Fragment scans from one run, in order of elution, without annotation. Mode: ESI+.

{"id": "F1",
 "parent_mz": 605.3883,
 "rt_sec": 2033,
 "mz": [605.390,603.436,447.293,437.201,345.208,175.135,117.092,103.076,101.060,89.060,87.044,81.031,59.049],
 "relInt": [1.00,0.01,0.01,0.01,0.01,0.01,0.01,0.01,0.01,0.01,0.01,0.01,0.01]}

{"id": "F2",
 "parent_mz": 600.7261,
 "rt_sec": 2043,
 "mz": [600.730,593.389,563.378,549.363,539.382,535.346,505.335,491.321,447.293,433.279,389.252,375.237,208.137,186.124,179.117,161.118,129.091,117.091,115.076,103.076,101.060,99.080,89.060,87.081,87.044,81.031,73.029,59.049],
 "relInt": [1.00,0.09,0.12,0.15,0.17,0.08,0.11,0.16,0.15,0.22,0.17,0.13,0.10,0.11,0.10,0.09,0.08,0.25,0.10,0.17,0.10,0.11,0.17,0.11,0.10,0.28,0.12,0.17]}

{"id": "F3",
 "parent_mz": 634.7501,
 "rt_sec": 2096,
 "mz": [634.752,607.405,593.389,549.363,535.345,505.336,491.322,477.307,447.294,433.279,417.263,395.251,389.252,375.237,208.138,186.125,179.116,161.118,117.091,115.076,103.076,101.060,99.081,89.060,87.045,81.031,73.028,59.049],
 "relInt": [1.00,0.08,0.06,0.07,0.04,0.05,0.08,0.04,0.07,0.07,0.04,0.04,0.05,0.07,0.04,0.05,0.07,0.05,0.12,0.06,0.11,0.06,0.06,0.08,0.04,0.13,0.07,0.05]}

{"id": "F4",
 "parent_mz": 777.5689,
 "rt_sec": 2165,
 "mz": [777.571,394.348,89.060],
 "relInt": [1.00,0.02,0.01]}

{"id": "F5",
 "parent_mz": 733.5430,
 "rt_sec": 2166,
 "mz": [733.545,669.517,394.348],
 "relInt": [1.00,0.01,0.01]}

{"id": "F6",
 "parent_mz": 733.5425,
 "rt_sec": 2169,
 "mz": [733.545,669.518,89.060],
 "relInt": [1.00,0.01,0.01]}

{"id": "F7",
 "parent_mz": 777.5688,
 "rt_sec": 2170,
 "mz": [777.572,89.060],
 "relInt": [1.00,0.01]}

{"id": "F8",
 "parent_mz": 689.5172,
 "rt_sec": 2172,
 "mz": [689.819,689.519],
 "relInt": [0.01,1.00]}

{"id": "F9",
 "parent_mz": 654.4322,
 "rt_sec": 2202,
 "mz": [654.435,652.568,651.429,607.402,593.388,554.876,554.374,549.362,535.347,505.335,491.321,447.294,433.278,389.252,208.138,186.125,179.117,117.092,115.076,103.076,101.060,99.081,89.060,87.044,85.065,81.031,73.029,59.049],
 "relInt": [1.00,0.07,0.04,0.05,0.03,0.05,0.06,0.04,0.03,0.04,0.04,0.04,0.04,0.03,0.03,0.03,0.04,0.08,0.03,0.06,0.03,0.03,0.04,0.04,0.03,0.08,0.03,0.04]}

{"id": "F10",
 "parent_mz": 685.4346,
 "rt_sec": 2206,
 "mz": [685.438,683.788,683.457,665.448,651.429,607.403,593.389,563.378,554.372,549.361,535.345,505.334,491.319,477.305,447.293,433.278,375.237,133.086,117.091,115.076,103.075,101.060,99.080,89.060,87.044,81.031,73.028,59.049],
 "relInt": [1.00,0.03,0.04,0.03,0.03,0.04,0.04,0.03,0.03,0.05,0.03,0.03,0.06,0.04,0.03,0.04,0.03,0.03,0.05,0.05,0.06,0.04,0.04,0.04,0.03,0.06,0.03,0.04]}

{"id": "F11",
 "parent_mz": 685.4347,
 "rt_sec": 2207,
 "mz": [685.437,683.456,651.430,621.421,620.411,617.514,607.404,593.389,549.363,535.346,505.335,491.321,477.305,433.278,431.262,389.255,375.235,133.086,117.092,115.076,103.075,101.060,99.081,89.060,87.044,81.031,73.029,59.049],
 "relInt": [1.00,0.03,0.03,0.02,0.03,0.02,0.04,0.04,0.07,0.04,0.03,0.05,0.03,0.05,0.03,0.03,0.04,0.03,0.06,0.05,0.06,0.05,0.03,0.06,0.03,0.05,0.03,0.04]}

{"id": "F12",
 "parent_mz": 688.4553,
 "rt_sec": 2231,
 "mz": [688.458,686.445,665.447,651.433,621.419,620.914,620.412,607.403,593.387,549.362,535.347,505.336,491.322,477.304,447.294,446.286,433.278,186.124,161.118,117.091,115.076,103.076,101.060,99.081,89.060,81.031,73.029,59.049],
 "relInt": [1.00,0.10,0.11,0.12,0.11,0.12,0.16,0.14,0.13,0.14,0.09,0.11,0.16,0.11,0.13,0.10,0.10,0.10,0.10,0.19,0.16,0.23,0.17,0.09,0.11,0.16,0.10,0.11]}

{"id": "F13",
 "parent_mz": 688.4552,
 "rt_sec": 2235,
 "mz": [688.457,665.446,651.430,621.418,620.915,620.412,607.404,593.390,563.378,549.362,535.348,505.336,491.320,477.305,447.294,433.279,375.236,117.092,115.076,103.076,101.060,99.081,89.060,87.044,85.065,81.031,73.029,59.049],
 "relInt": [1.00,0.09,0.09,0.09,0.08,0.16,0.09,0.07,0.06,0.14,0.07,0.07,0.12,0.08,0.08,0.08,0.09,0.15,0.10,0.13,0.12,0.10,0.12,0.11,0.06,0.17,0.07,0.09]}

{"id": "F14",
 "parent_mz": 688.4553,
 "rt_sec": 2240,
 "mz": [688.458,665.445,651.430,621.418,620.914,620.412,607.405,593.390,549.363,535.345,505.336,491.320,477.304,447.292,433.279,419.262,389.252,375.237,161.117,147.102,117.092,115.076,103.076,101.060,99.081,89.060,81.031,59.049],
 "relInt": [1.00,0.07,0.08,0.06,0.07,0.12,0.10,0.09,0.07,0.06,0.08,0.11,0.07,0.06,0.09,0.06,0.07,0.06,0.06,0.05,0.14,0.08,0.10,0.11,0.09,0.09,0.13,0.09]}

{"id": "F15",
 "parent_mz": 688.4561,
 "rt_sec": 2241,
 "mz": [688.457,651.431,621.416,620.914,620.411,607.404,593.389,549.361,535.347,505.335,491.320,477.304,447.293,446.287,433.278,389.251,375.238,161.118,117.091,115.076,103.076,101.060,99.081,89.060,87.080,87.044,81.031,59.049],
 "relInt": [1.00,0.08,0.07,0.06,0.10,0.09,0.06,0.08,0.06,0.08,0.10,0.07,0.09,0.07,0.06,0.07,0.07,0.06,0.15,0.07,0.11,0.09,0.10,0.11,0.06,0.07,0.13,0.07]}

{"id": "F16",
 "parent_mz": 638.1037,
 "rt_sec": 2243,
 "mz": [607.403,593.390,549.362,505.336,491.321,447.294,445.279,433.278,417.265,389.252,375.236,233.175,208.138,186.124,179.117,175.133,133.086,129.091,117.091,115.075,103.075,101.060,99.081,89.060,87.044,81.031,73.028,59.049],
 "relInt": [0.59,0.38,0.60,0.57,0.56,0.52,0.33,0.75,0.34,0.51,0.36,0.33,0.47,0.44,0.45,0.33,0.37,0.36,0.97,0.44,0.62,0.51,0.52,0.95,0.36,1.00,0.36,0.42]}

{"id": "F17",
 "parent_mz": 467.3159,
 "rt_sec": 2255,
 "mz": [467.317,465.392,465.358,465.302,465.281,465.245,464.425,464.395,449.205,447.207,437.242,429.307,420.358,413.368,380.427,329.210,329.173,327.229,315.180,310.189,275.111,249.913,232.090,217.082,217.049,215.036,203.021,93.071],
 "relInt": [1.00,0.10,0.03,0.03,0.02,0.03,0.03,0.02,0.02,0.02,0.02,0.02,0.02,0.02,0.05,0.02,0.03,0.02,0.02,0.02,0.02,0.02,0.02,0.03,0.02,0.03,0.02,0.02]}

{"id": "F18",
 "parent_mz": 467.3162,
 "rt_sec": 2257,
 "mz": [467.317,465.430,465.394,465.231,464.346,435.270,429.315,408.189,397.310,392.328,351.241,311.086,302.160,299.258,297.280,294.317,287.023,260.940,228.147,223.169,219.133,212.090,198.969,189.016,186.088,90.975,89.059,71.048],
 "relInt": [1.00,0.02,0.15,0.03,0.02,0.02,0.01,0.01,0.01,0.02,0.02,0.02,0.02,0.01,0.02,0.02,0.02,0.02,0.01,0.02,0.02,0.02,0.02,0.02,0.02,0.02,0.04,0.02]}

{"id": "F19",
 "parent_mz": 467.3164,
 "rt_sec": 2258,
 "mz": [467.317,465.429,465.393,465.358,465.308,464.427,464.406,428.304,419.199,383.218,359.225,356.184,352.085,336.003,330.213,309.218,220.060,215.036,203.184,195.123,188.995,173.113,159.118,106.952,90.978,89.060,88.022,67.053],
 "relInt": [1.00,0.04,0.18,0.02,0.02,0.02,0.01,0.01,0.01,0.01,0.01,0.01,0.01,0.01,0.01,0.01,0.01,0.02,0.01,0.01,0.01,0.01,0.01,0.01,0.01,0.03,0.01,0.01]}

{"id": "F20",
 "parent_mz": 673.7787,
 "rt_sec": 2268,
 "mz": [673.782,670.518,665.448,651.430,642.927,642.428,607.404,606.480,605.476,604.463,603.459,593.388,549.363,538.352,505.333,491.320,447.293,433.278,389.253,161.118,117.091,115.076,103.076,101.060,99.081,89.060,81.031,59.049],
 "relInt": [1.00,0.12,0.12,0.12,0.11,0.18,0.13,0.09,0.18,0.16,0.20,0.10,0.13,0.15,0.10,0.14,0.11,0.11,0.12,0.09,0.22,0.13,0.20,0.10,0.13,0.11,0.20,0.13]}

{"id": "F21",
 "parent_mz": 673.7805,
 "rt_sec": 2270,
 "mz": [673.781,670.518,665.443,651.430,642.925,642.426,607.402,605.475,604.464,603.463,563.377,549.363,538.352,505.335,491.320,447.294,433.278,389.251,375.234,117.092,115.076,103.075,101.060,99.081,89.060,87.081,81.031,59.049],
 "relInt": [1.00,0.08,0.10,0.12,0.09,0.15,0.12,0.18,0.10,0.22,0.09,0.14,0.15,0.09,0.15,0.11,0.13,0.10,0.08,0.19,0.14,0.13,0.09,0.15,0.10,0.08,0.18,0.11]}

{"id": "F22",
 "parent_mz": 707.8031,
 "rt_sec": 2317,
 "mz": [707.805,695.458,688.124,665.444,651.431,607.406,593.387,591.371,563.378,549.363,535.346,505.336,491.320,447.294,433.278,419.262,375.236,175.134,161.118,117.091,115.076,103.075,101.060,99.081,89.060,87.081,81.031,59.049],
 "relInt": [1.00,0.14,0.19,0.16,0.26,0.23,0.19,0.14,0.19,0.25,0.18,0.15,0.21,0.17,0.21,0.13,0.14,0.14,0.15,0.38,0.36,0.38,0.27,0.24,0.19,0.16,0.39,0.26]}

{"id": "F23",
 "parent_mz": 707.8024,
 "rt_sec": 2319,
 "mz": [707.804,688.121,665.447,651.429,607.403,593.387,563.379,549.362,535.347,505.334,491.322,489.305,447.295,433.279,389.252,375.236,147.102,117.091,115.076,103.076,101.060,99.080,89.060,87.080,87.045,81.031,73.028,59.049],
 "relInt": [1.00,0.14,0.15,0.19,0.23,0.18,0.14,0.23,0.19,0.13,0.20,0.12,0.15,0.25,0.14,0.13,0.12,0.32,0.25,0.32,0.18,0.22,0.15,0.12,0.14,0.31,0.15,0.22]}

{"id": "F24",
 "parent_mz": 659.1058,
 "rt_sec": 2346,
 "mz": [659.106,657.491,651.432,607.404,591.460,563.378,549.362,505.335,504.328,491.320,447.294,446.286,433.279,424.273,389.253,375.236,233.175,186.125,179.117,117.091,115.076,103.076,99.081,89.060,87.044,81.031,73.028,59.049],
 "relInt": [1.00,0.05,0.03,0.06,0.03,0.03,0.04,0.04,0.03,0.04,0.05,0.03,0.05,0.03,0.05,0.03,0.03,0.03,0.03,0.08,0.03,0.05,0.03,0.05,0.03,0.08,0.04,0.04]}

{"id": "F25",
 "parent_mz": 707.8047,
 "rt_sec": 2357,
 "mz": [707.805,665.447,651.431,607.404,593.387,563.377,549.362,535.348,491.320,447.294,433.280,417.265,389.252,179.117,175.133,161.118,133.087,129.091,117.091,115.076,103.076,101.060,99.081,89.060,87.045,81.031,73.029,59.049],
 "relInt": [1.00,0.06,0.05,0.08,0.06,0.04,0.08,0.05,0.08,0.05,0.06,0.05,0.05,0.05,0.05,0.05,0.05,0.05,0.12,0.07,0.10,0.07,0.07,0.08,0.06,0.11,0.05,0.08]}

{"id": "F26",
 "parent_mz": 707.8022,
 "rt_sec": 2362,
 "mz": [707.805,695.454,665.445,651.430,607.405,593.390,549.362,505.334,504.328,491.321,433.278,417.265,389.252,186.125,179.117,175.133,161.118,117.092,115.075,103.076,101.096,101.060,99.081,89.060,87.044,81.031,73.028,59.049],
 "relInt": [1.00,0.04,0.05,0.06,0.05,0.05,0.06,0.04,0.04,0.05,0.07,0.04,0.04,0.05,0.04,0.05,0.04,0.10,0.06,0.08,0.04,0.06,0.06,0.07,0.05,0.09,0.04,0.05]}

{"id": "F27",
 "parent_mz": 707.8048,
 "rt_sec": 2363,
 "mz": [707.805,665.447,651.429,607.404,593.388,563.378,549.363,505.337,491.320,447.293,446.288,433.279,208.138,186.125,179.117,161.118,147.101,129.091,117.091,115.076,103.076,101.060,99.081,89.060,87.044,81.031,73.028,59.049],
 "relInt": [1.00,0.05,0.05,0.05,0.04,0.04,0.04,0.04,0.05,0.04,0.04,0.05,0.04,0.04,0.07,0.04,0.04,0.05,0.11,0.06,0.11,0.05,0.05,0.06,0.05,0.09,0.04,0.07]}

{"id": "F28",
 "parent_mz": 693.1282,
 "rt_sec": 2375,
 "mz": [693.129,690.974,690.472,665.446,651.432,607.403,605.388,593.389,563.378,549.363,547.346,535.348,505.337,491.321,447.296,445.280,433.278,389.251,175.134,117.091,115.076,103.075,101.060,99.080,89.060,81.031,73.029,59.049],
 "relInt": [1.00,0.09,0.12,0.17,0.15,0.17,0.10,0.14,0.12,0.19,0.10,0.11,0.12,0.18,0.20,0.09,0.18,0.15,0.12,0.27,0.20,0.18,0.15,0.21,0.16,0.26,0.10,0.13]}

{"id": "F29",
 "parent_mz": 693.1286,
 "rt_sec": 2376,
 "mz": [693.129,691.478,690.474,665.446,651.429,621.419,607.405,593.388,549.363,535.346,505.336,491.321,447.293,433.278,389.253,375.236,179.117,161.117,117.091,115.076,103.076,101.060,99.081,89.060,87.044,81.031,73.028,59.049],
 "relInt": [1.00,0.14,0.17,0.17,0.15,0.12,0.25,0.17,0.26,0.16,0.16,0.26,0.19,0.20,0.16,0.15,0.11,0.12,0.29,0.21,0.20,0.15,0.15,0.14,0.12,0.32,0.11,0.14]}

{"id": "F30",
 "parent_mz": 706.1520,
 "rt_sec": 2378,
 "mz": [695.457,665.445,659.108,658.773,651.433,607.404,593.389,549.363,535.346,491.321,447.294,446.286,433.279,208.138,186.124,179.117,161.118,147.102,129.091,117.091,115.076,103.076,101.060,99.081,89.060,87.044,81.031,59.049],
 "relInt": [0.35,0.40,0.39,0.35,0.38,0.54,0.39,0.44,0.36,0.54,0.42,0.38,0.53,0.35,0.36,0.42,0.38,0.36,0.35,1.00,0.56,0.68,0.60,0.52,0.56,0.43,0.90,0.45]}

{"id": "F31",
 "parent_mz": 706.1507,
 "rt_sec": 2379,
 "mz": [665.446,659.108,651.430,607.404,593.387,549.363,505.335,491.320,475.306,447.294,446.287,433.279,417.266,186.125,179.117,175.133,129.091,117.092,115.076,103.076,101.060,99.081,89.060,87.081,87.044,81.031,73.028,59.049],
 "relInt": [0.44,0.43,0.49,0.57,0.49,0.54,0.41,0.52,0.40,0.40,0.41,0.55,0.37,0.47,0.44,0.42,0.45,1.00,0.54,0.85,0.60,0.66,0.88,0.37,0.52,1.00,0.39,0.58]}

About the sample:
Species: Streptomyces
Instrument: maXis
Preparation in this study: Cultures grown in DMBgly, KsB, MM9 or R4 media; extracts analysed by LC-MS/MS on a maXis qTOF.
Sample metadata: strain: SW4; medium: R4
Data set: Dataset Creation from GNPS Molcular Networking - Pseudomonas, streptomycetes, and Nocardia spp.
